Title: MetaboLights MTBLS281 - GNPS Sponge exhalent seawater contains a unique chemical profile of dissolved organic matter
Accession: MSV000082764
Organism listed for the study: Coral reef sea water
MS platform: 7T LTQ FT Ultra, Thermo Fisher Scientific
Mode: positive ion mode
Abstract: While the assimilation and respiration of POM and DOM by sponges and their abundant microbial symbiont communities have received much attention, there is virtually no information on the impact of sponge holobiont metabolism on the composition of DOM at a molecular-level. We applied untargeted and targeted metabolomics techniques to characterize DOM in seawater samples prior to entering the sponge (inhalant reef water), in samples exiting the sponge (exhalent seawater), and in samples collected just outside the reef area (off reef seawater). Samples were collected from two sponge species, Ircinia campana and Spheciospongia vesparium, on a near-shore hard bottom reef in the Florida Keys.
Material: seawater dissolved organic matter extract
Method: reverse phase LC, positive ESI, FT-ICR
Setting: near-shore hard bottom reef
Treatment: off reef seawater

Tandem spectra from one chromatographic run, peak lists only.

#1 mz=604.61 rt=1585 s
343.107|135
376.349|164
389.157|161
403.359|154
413.245|114
464.228|180
479.247|181
481.323|150
487.100|241
489.219|144
491.096|116
519.298|292
522.178|223
524.909|229
534.811|121
539.345|114
545.329|234
548.872|171
558.126|263
560.329|245
561.352|268
562.604|199
568.101|335
575.319|142
576.478|186
577.332|148
586.288|1000
587.214|510

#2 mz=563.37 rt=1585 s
317.129|83
331.250|85
390.114|172
414.250|71
420.335|77
421.270|127
427.001|90
433.179|104
436.153|104
443.163|145
465.184|144
475.080|185
482.250|101
483.215|70
501.388|233
503.349|150
505.208|126
505.818|72
517.096|95
518.200|80
519.373|380
520.244|114
522.441|112
527.116|265
531.150|172
544.275|86
545.243|1000
546.254|359

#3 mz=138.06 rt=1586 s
69.059|96
94.038|45
95.970|1000
96.874|910
109.105|112
110.037|560
111.058|68
119.978|219
121.067|52
123.126|49

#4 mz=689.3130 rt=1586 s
311.205|171
343.134|153
356.429|186
359.345|163
367.192|152
380.902|179
383.110|253
423.368|147
465.224|149
492.396|179
560.976|305
562.354|171
584.833|236
591.263|427
600.649|241
601.503|215
608.850|139
621.371|151
628.906|145
643.351|252
644.260|241
648.100|136
652.327|189
653.264|289
656.147|163
670.268|741
671.216|1000
672.048|193

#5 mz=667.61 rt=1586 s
248.143|248
329.297|271
347.102|252
394.286|225
412.245|297
470.223|270
471.024|316
489.262|211
490.898|321
505.028|274
532.276|227
539.000|216
547.180|549
551.296|313
555.647|243
582.344|378
587.301|434
599.069|260
603.100|326
607.361|256
609.709|268
611.522|236
619.892|389
621.144|644
624.384|1000
639.433|303
649.378|700
650.470|891

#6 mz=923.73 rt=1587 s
334.402|179
375.339|181
443.285|319
476.986|306
519.301|209
573.308|252
591.071|287
627.323|234
635.567|213
638.150|294
673.031|212
675.261|192
677.422|212
737.382|306
754.235|198
779.720|262
795.270|381
818.987|182
837.353|215
855.243|180
861.319|417
865.801|233
869.571|240
877.208|398
881.438|278
904.756|489
905.450|1000
905.960|411

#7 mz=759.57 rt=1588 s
345.171|101
414.341|103
420.310|187
424.232|148
465.440|224
521.035|166
527.143|105
547.236|141
560.423|97
571.634|204
584.869|162
586.556|101
593.481|224
605.246|116
631.156|199
639.062|126
652.702|158
656.315|106
687.074|252
697.476|94
698.911|144
699.475|108
701.321|225
715.333|169
715.906|214
723.167|257
741.417|1000
742.262|115

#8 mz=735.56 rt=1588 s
253.302|115
302.089|109
309.347|104
345.226|113
371.382|170
373.320|113
377.285|107
385.266|104
387.478|100
403.242|156
405.160|326
411.054|224
429.238|109
454.480|174
479.474|149
482.795|241
572.055|110
586.204|247
589.245|108
608.615|103
612.322|111
639.404|103
689.534|336
691.276|235
699.981|217
712.103|162
717.290|1000
718.154|358

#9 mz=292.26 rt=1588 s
178.140|35
219.132|1000
230.210|46
232.125|53
246.101|62
247.103|47
248.100|86
249.155|35
256.120|44
264.191|88
265.246|39
274.186|418
275.163|225

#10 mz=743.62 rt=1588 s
249.140|121
379.210|101
381.042|202
387.145|122
402.068|104
427.044|90
448.889|97
455.088|168
491.082|113
497.584|124
498.938|89
511.187|150
521.261|133
597.157|120
607.197|160
615.325|99
672.083|94
685.545|97
693.350|141
697.246|212
697.799|94
699.296|126
700.389|183
704.982|159
707.127|238
708.382|126
725.382|1000
726.455|132

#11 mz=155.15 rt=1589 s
72.909|1000
109.015|100
113.112|91
113.886|343
136.967|197

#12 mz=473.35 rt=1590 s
230.121|35
289.113|37
300.162|35
305.126|34
345.095|86
346.223|46
371.227|49
377.779|32
387.391|31
389.082|38
391.449|59
411.333|106
413.309|1000
414.188|36
415.160|82
427.252|93
429.214|135
430.347|138
431.199|922
437.390|77
445.173|52
446.161|49
453.984|30
455.060|453
456.154|166

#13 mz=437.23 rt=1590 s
265.002|43
281.294|40
293.076|45
311.254|75
319.248|49
335.119|45
337.282|43
367.115|50
369.142|55
376.453|52
377.081|82
378.325|40
379.260|50
383.157|51
391.114|138
392.332|54
393.083|255
394.344|55
395.214|68
396.251|66
400.983|73
402.316|46
405.152|146
409.166|40
410.105|84
418.237|134
419.048|1000
420.161|315

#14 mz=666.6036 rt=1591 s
264.235|110
357.385|118
377.900|136
382.227|112
414.337|106
432.042|162
449.996|173
476.267|135
501.225|104
539.533|160
547.256|152
553.227|181
594.478|100
602.195|239
607.120|148
608.840|128
609.520|156
622.247|245
623.288|398
624.441|108
625.281|195
631.031|168
635.376|126
638.479|166
639.241|181
644.296|151
648.230|775
649.320|1000

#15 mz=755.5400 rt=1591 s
263.161|37
413.275|44
431.102|51
459.145|36
468.389|45
477.197|60
512.496|49
527.395|65
550.392|51
556.186|41
570.876|53
571.738|43
572.566|173
628.679|59
637.281|41
674.852|48
679.559|58
683.376|38
686.607|61
693.081|70
695.071|123
695.634|323
696.385|1000
697.318|71
719.130|53
728.433|105
737.162|191
738.265|99

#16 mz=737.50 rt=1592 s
297.266|177
386.215|161
388.949|132
405.292|153
410.989|216
417.020|337
427.269|113
438.074|159
536.266|176
561.128|147
569.503|209
574.929|137
577.314|303
609.370|154
621.861|351
639.495|181
641.045|136
648.223|155
661.390|117
666.195|170
678.589|178
683.089|150
692.037|159
693.111|135
710.013|275
719.170|1000
719.808|181
720.314|324

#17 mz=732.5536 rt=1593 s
257.066|272
260.264|160
274.293|116
381.033|124
383.060|121
396.227|156
406.037|111
441.012|125
460.256|105
464.147|112
476.439|270
494.323|141
501.729|176
526.312|110
536.845|173
604.260|143
604.792|249
640.490|102
656.333|120
670.302|293
686.434|107
687.525|130
688.273|336
690.363|131
696.214|355
704.598|264
709.694|145
714.077|1000

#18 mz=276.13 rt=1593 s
158.996|48
160.187|55
163.078|62
166.134|45
167.930|55
188.141|45
190.160|105
204.116|86
206.102|97
212.065|55
214.101|64
216.132|170
217.043|132
218.132|94
220.170|64
230.107|232
231.181|56
232.264|126
233.204|83
234.181|174
244.114|56
246.125|79
247.205|65
248.203|239
257.127|153
258.163|1000
259.130|217
260.993|87

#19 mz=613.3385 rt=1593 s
311.251|12
329.028|14
375.326|10
377.064|12
426.163|16
466.971|18
468.442|11
474.211|10
481.253|12
485.451|24
486.186|24
492.371|20
495.474|11
500.486|13
531.292|10
533.305|24
539.239|11
552.331|14
553.143|14
555.034|13
559.088|15
567.343|14
568.095|14
569.300|11
576.724|15
577.506|10
595.268|117
613.346|1000

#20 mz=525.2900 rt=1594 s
260.947|21
265.114|22
275.253|20
283.226|20
354.225|29
375.324|24
383.110|27
388.943|22
397.252|29
411.421|20
437.187|22
451.165|49
456.775|43
457.366|36
464.134|23
465.093|40
466.211|31
467.209|38
479.202|35
481.240|95
482.032|23
495.319|36
498.110|28
506.177|34
507.215|268
508.141|98
515.514|37
525.283|1000

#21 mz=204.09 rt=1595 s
121.998|38
125.959|584
135.100|47
138.111|103
144.059|83
148.137|59
158.143|49
160.103|31
161.102|34
162.030|142
163.070|67
167.981|344
175.108|70
176.106|149
185.956|1000
187.116|128

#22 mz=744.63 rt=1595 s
320.085|158
397.302|163
421.144|95
422.078|151
432.319|120
450.486|96
482.754|110
483.323|120
486.141|100
513.394|121
522.484|173
550.099|201
555.487|100
570.510|232
583.343|129
603.424|136
608.632|128
629.212|98
663.655|193
664.352|135
687.385|106
698.478|210
699.185|97
701.312|212
702.176|104
726.093|471
726.897|1000
729.653|139

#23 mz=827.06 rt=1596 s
239.729|177
335.317|236
357.139|179
447.302|203
467.218|176
480.139|174
486.989|313
535.406|278
537.974|347
597.489|248
640.450|337
699.174|295
708.034|188
737.348|291
738.404|181
741.039|211
769.345|294
772.151|192
781.086|191
783.323|1000
785.277|265
788.250|253
791.261|507
798.509|278
807.791|445
808.418|626
809.179|383
818.385|187

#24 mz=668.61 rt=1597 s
222.209|81
335.925|108
343.089|190
416.940|97
417.494|78
438.315|111
465.325|101
482.532|102
487.409|87
495.993|113
505.560|135
507.590|91
537.269|94
540.392|108
541.314|220
554.446|109
581.166|82
594.220|86
597.369|92
610.302|140
623.233|315
624.096|226
624.900|204
625.620|120
640.159|143
650.277|1000
651.210|632
668.609|240

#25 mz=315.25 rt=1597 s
185.024|112
187.121|51
192.206|49
203.071|52
204.082|47
212.077|71
216.071|55
225.886|47
241.115|834
242.132|38
243.861|42
253.126|37
255.144|161
256.037|99
257.325|71
257.984|40
258.969|77
266.225|45
269.110|212
271.133|155
272.282|106
273.193|57
279.071|74
283.210|45
287.106|172
297.058|1000
298.208|219
315.250|805

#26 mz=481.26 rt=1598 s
218.260|82
319.223|74
349.265|71
354.205|80
355.180|98
375.160|75
392.349|68
399.398|95
401.092|67
410.379|69
413.194|151
419.031|103
421.291|216
422.124|100
423.154|166
434.127|70
435.290|248
436.226|174
437.309|670
438.391|177
445.114|260
448.759|70
450.309|80
452.209|120
453.399|139
462.215|390
463.194|1000
464.144|498

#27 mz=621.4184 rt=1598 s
255.314|84
309.152|117
329.161|124
388.226|98
423.146|101
430.073|121
431.291|92
445.123|148
475.410|89
477.274|120
493.131|212
495.156|106
522.465|138
527.155|96
547.257|116
561.104|376
563.105|234
564.552|155
573.341|120
575.002|206
577.172|568
578.389|225
580.304|155
586.242|144
592.566|199
594.225|151
603.176|1000
604.200|384

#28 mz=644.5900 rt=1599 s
263.236|123
351.104|168
399.246|123
405.968|146
413.162|166
430.123|203
434.467|156
460.856|132
473.187|190
476.413|182
500.193|117
517.170|370
522.220|110
541.366|139
542.278|155
558.526|231
572.482|124
573.351|157
585.810|166
587.441|110
600.248|310
601.025|528
601.607|308
608.156|528
616.276|119
626.144|1000
627.338|552
635.672|133

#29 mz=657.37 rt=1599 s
235.249|19
261.194|25
308.186|18
321.193|28
327.298|18
383.103|26
393.150|33
402.294|25
435.404|22
437.326|20
441.930|34
511.122|20
529.307|38
533.239|18
578.727|19
589.011|48
597.339|27
611.211|40
613.362|47
614.120|39
616.100|42
621.358|27
628.152|21
629.014|21
638.468|54
639.312|136
640.294|75
657.373|1000

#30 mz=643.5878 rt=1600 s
376.385|121
399.148|123
416.221|112
425.203|113
453.379|172
497.079|150
501.257|140
511.299|118
515.211|143
516.275|189
517.395|140
528.426|112
539.177|121
540.024|127
557.296|206
558.451|216
562.928|193
575.319|120
582.795|146
597.026|403
599.330|412
600.209|206
607.197|269
611.303|257
615.387|120
625.278|1000
625.900|198
626.447|497

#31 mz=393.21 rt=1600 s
145.126|47
217.175|59
256.160|50
261.217|55
270.051|46
276.303|56
307.145|112
311.200|84
329.366|40
331.263|65
333.225|100
334.189|164
335.111|56
345.238|51
347.244|100
348.189|172
349.160|210
350.410|53
351.066|85
352.081|44
357.112|178
361.316|65
365.249|67
372.703|63
374.350|40
375.232|1000
376.326|132
377.968|92

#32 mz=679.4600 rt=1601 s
313.049|91
315.297|75
329.145|70
381.310|91
447.424|115
453.480|65
457.014|68
459.301|112
493.443|66
505.105|237
547.255|82
561.305|114
577.208|63
582.771|113
599.277|93
607.364|145
616.555|75
619.373|135
621.441|182
623.453|120
633.657|157
635.323|133
636.076|138
643.430|133
647.457|104
651.572|81
661.357|1000
662.273|471

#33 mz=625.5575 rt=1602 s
239.204|111
351.370|123
369.375|224
373.233|1000
389.287|78
391.030|159
435.251|107
445.185|79
449.079|88
452.487|97
453.330|193
461.388|96
497.194|148
498.248|82
498.958|97
537.402|138
539.098|118
544.208|97
551.567|627
565.179|230
566.449|147
579.105|80
581.330|391
582.235|298
597.061|97
606.768|172
607.381|744
608.047|409

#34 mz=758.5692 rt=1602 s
310.289|160
376.463|178
402.080|158
408.237|180
409.995|164
448.200|312
459.076|259
464.000|178
473.481|152
490.394|157
522.025|227
552.074|193
555.332|226
586.329|272
604.132|149
612.256|174
622.021|224
631.901|218
672.087|166
687.341|156
696.675|246
697.484|301
714.371|356
720.294|190
727.017|171
740.114|1000
741.003|302
741.535|695

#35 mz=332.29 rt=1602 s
272.164|54
286.065|75
286.985|78
288.169|85
289.222|55
290.080|49
296.135|43
304.260|73
314.256|1000
315.226|125

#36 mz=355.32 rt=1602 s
267.098|54
268.138|39
283.195|31
293.048|35
294.208|38
295.119|85
296.246|112
309.251|89
310.142|108
311.202|71
312.149|117
313.207|541
314.213|1000
319.175|38
327.249|139
328.252|34
331.192|113
332.080|228
337.146|357
338.134|212
339.287|36

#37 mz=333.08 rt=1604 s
181.020|44
216.102|67
232.226|44
244.102|49
245.289|53
269.289|74
270.271|56
271.238|95
272.301|77
273.174|136
274.203|52
275.206|85
276.120|43
286.089|117
287.061|190
288.038|270
289.193|151
290.095|90
291.183|86
297.143|189
301.092|99
303.292|55
304.242|61
305.149|187
314.311|625
315.160|1000
316.145|188
318.113|55

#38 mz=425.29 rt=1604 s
210.079|86
279.175|85
295.242|61
325.316|74
331.027|64
337.200|65
338.231|56
339.074|68
345.140|75
352.367|84
357.283|135
363.057|71
364.077|64
365.356|144
366.134|163
367.049|143
369.260|62
379.261|164
380.187|166
381.147|295
382.223|104
383.237|189
389.093|236
397.161|130
398.259|76
406.163|60
407.152|1000
408.088|400

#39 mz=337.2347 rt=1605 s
211.055|53
215.097|42
223.113|41
226.974|44
237.177|37
252.200|37
255.273|49
265.085|75
273.062|48
275.222|48
277.250|88
278.068|67
279.121|62
281.178|168
291.169|161
292.101|89
293.244|159
294.294|108
295.063|92
296.151|80
301.183|166
304.305|39
305.169|67
309.076|228
310.313|80
318.201|105
319.120|1000
320.056|207

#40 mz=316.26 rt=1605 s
185.054|84
186.031|117
241.090|262
242.026|1000
258.994|38
260.047|123
298.135|43

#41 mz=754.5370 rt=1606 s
460.352|32
549.696|45
571.400|158
695.324|1000
736.145|47
736.690|51
737.307|78

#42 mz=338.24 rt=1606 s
181.037|61
185.976|65
202.197|53
263.178|49
264.138|78
265.173|95
266.146|58
276.191|77
278.110|242
279.053|88
281.206|82
281.999|69
282.868|49
292.106|222
293.025|121
294.239|259
295.201|136
296.008|90
297.139|80
303.345|56
306.279|84
309.209|59
310.125|203
311.267|70
320.093|1000
321.037|311
323.163|111
324.132|123

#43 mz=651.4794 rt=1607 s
252.206|160
309.304|115
337.145|1000
343.207|110
356.416|92
386.230|75
411.688|82
421.357|77
422.514|82
506.474|77
523.147|170
531.180|128
535.241|119
538.216|87
544.195|74
569.335|83
583.028|73
589.288|80
592.309|131
593.340|103
605.125|102
607.289|207
608.486|87
609.160|85
615.275|118
632.528|159
633.128|627
633.986|125

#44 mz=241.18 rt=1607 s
149.059|32
167.117|51
185.048|1000
195.106|40
196.193|44
199.171|48
201.016|34
202.810|32
213.170|75
223.126|206

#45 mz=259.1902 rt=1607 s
200.044|51
216.156|33
218.038|36
219.021|34
232.041|47
241.143|93
242.123|1000
243.151|79

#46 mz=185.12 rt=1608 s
80.906|51
121.006|445
131.037|45
139.051|1000
148.978|239
156.961|94
167.002|227

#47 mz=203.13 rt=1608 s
162.165|37
175.129|182
185.064|1000
186.055|79
188.219|87

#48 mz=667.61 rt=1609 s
343.118|188
353.318|359
356.427|189
375.337|289
384.252|210
403.759|180
433.116|209
481.050|247
494.834|163
498.251|222
508.315|229
521.573|157
524.899|154
549.476|206
551.112|231
585.140|171
597.701|195
602.295|155
606.557|291
607.427|196
621.151|348
623.091|333
624.454|317
631.513|310
634.340|156
647.886|161
649.126|1000
650.254|534

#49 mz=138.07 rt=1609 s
69.028|116
81.909|196
92.953|55
96.917|1000
108.047|115
109.879|691
111.004|452
119.886|408
121.096|816

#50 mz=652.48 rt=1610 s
337.190|271
338.252|174
359.297|163
364.018|112
372.261|149
374.218|121
385.142|96
410.231|105
450.211|234
492.887|136
514.531|105
524.529|153
525.402|191
537.140|125
544.415|134
560.113|109
570.141|111
571.071|283
581.466|203
591.240|116
592.254|97
593.578|183
594.387|461
606.442|242
608.305|221
609.259|200
634.208|1000
635.239|575

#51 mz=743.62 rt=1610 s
355.083|284
367.271|205
376.388|191
389.014|254
405.282|310
437.402|210
475.697|203
539.513|309
542.090|213
549.618|249
571.477|177
576.419|272
597.192|461
616.246|346
619.399|195
626.500|178
634.357|250
655.061|190
663.294|259
675.178|184
680.016|316
683.408|224
688.377|240
699.219|1000
701.410|184
707.944|288
725.260|959
726.147|940
